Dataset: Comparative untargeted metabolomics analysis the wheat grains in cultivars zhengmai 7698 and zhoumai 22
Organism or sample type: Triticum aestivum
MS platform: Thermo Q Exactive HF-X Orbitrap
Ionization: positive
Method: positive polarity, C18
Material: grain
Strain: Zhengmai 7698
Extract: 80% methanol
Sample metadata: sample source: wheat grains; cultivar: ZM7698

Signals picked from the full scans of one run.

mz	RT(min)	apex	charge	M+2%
227.1156	10.05	5.7e6	-	-
302.1445	10.05	4.4e6	-	-
282.2445	10.05	3.9e6	-	-
409.2712	10.06	1.0e7	1	29
435.3231	10.06	8.8e6	1	-
455.1691	10.06	8.0e6	1	-
366.3730	10.06	7.2e6	1	-
529.1734	10.06	6.1e6	1	-
710.5175	10.06	4.8e6	1	-
377.2663	10.06	3.7e6	-	-
447.2690	10.06	3.6e6	-	-
388.3547	10.07	1.7e7	1	-
429.2973	10.07	7.5e6	1	-
523.1565	10.07	6.2e6	1	-
665.1485	10.07	6.0e6	-	-
597.1610	10.07	5.6e6	-	-
441.2526	10.07	3.9e6	-	-
281.2952	10.07	3.7e6	-	-
587.4283	10.08	8.3e6	1	-
573.5332	10.08	4.0e6	-	-
183.0628	10.09	7.2e6	-	-
465.3340	10.09	6.3e6	1	-
410.7618	10.09	5.5e6	-	-
185.0422	10.09	3.8e6	-	-
532.3371	10.10	1.1e7	1	-
510.3553	10.10	8.8e6	1	-
445.2923	10.10	4.3e6	-	-
471.2362	10.10	3.5e6	-	-
872.5383	10.11	1.4e7	1	-
451.3182	10.11	6.4e6	1	-
548.3711	10.12	6.3e6	1	-
1096.0451	10.12	5.9e6	1	31
542.3219	10.12	5.4e6	-	-
791.4801	10.12	5.3e6	-	-
512.5036	10.13	2.6e7	1	-
570.3528	10.13	7.3e6	1	-
671.4851	10.13	5.2e6	1	-
401.3023	10.13	4.9e6	-	-
250.1778	10.13	4.6e6	-	-
443.3339	10.13	4.1e6	-	-
601.4788	10.13	3.9e6	1	-
874.5519	10.14	6.9e6	-	-
408.3081	10.14	6.8e6	1	-
509.3446	10.14	6.3e6	-	-
304.2442	10.14	5.8e6	-	-
425.3777	10.14	3.4e6	-	-
356.9093	10.15	4.6e6	-	-
621.3007	10.16	4.9e6	-	-
643.2826	10.16	4.1e6	1	-
635.4648	10.17	4.8e6	-	-
392.3127	10.17	4.7e6	-	-
395.2767	10.17	3.5e6	-	-
291.2681	10.18	2.0e7	1	-
288.9219	10.18	1.9e7	-	-
362.9261	10.18	1.3e7	-	-
220.9346	10.18	1.1e7	-	-
342.1157	10.18	8.6e6	-	-
424.8966	10.18	6.3e6	-	-
371.2941	10.18	6.2e6	1	-
392.2468	10.18	5.5e6	-	-
399.3079	10.18	4.4e6	-	-
497.3233	10.18	3.8e6	-	-
459.2478	10.18	3.5e6	-	-
483.3810	10.18	3.3e6	-	-
305.2452	10.19	8.2e6	1	-
667.4155	10.19	5.4e6	1	-
615.4018	10.19	3.9e6	1	-
657.5050	10.19	3.7e6	-	-
273.2575	10.19	3.5e6	-	-
398.2643	10.19	3.4e6	-	-
543.0999	10.20	8.3e6	1	32
1175.8675	10.20	7.5e6	1	36
861.5122	10.20	7.5e6	1	22
445.2712	10.20	7.4e6	1	-
385.2258	10.20	6.7e6	-	-
543.3501	10.20	4.6e6	-	-
573.1467	10.21	2.0e7	1	30
397.3828	10.21	7.3e6	1	-
702.8633	10.21	5.1e6	-	-
181.0383	10.22	9.0e6	-	-
634.8756	10.22	5.9e6	-	-
409.2713	10.22	5.6e6	-	-
601.3723	10.22	4.4e6	1	-
515.2624	10.22	3.6e6	-	-
492.8838	10.22	3.5e6	-	-
351.2866	10.22	3.5e6	-	-
430.9137	10.23	1.7e7	1	-
133.0346	10.23	1.4e7	-	-
167.0227	10.23	5.3e6	-	-
441.3352	10.23	4.2e6	-	-
801.5478	10.24	1.2e7	1	17
463.3181	10.24	8.4e6	1	-
135.0327	10.25	5.7e6	-	-
412.7770	10.25	3.8e6	-	-
648.4885	10.25	3.3e6	-	-
696.3891	10.26	3.7e6	-	-
421.3285	10.27	6.4e6	1	-
327.2891	10.27	4.2e6	-	-
495.3652	10.28	1.2e7	1	-
498.9011	10.28	9.6e6	-	-
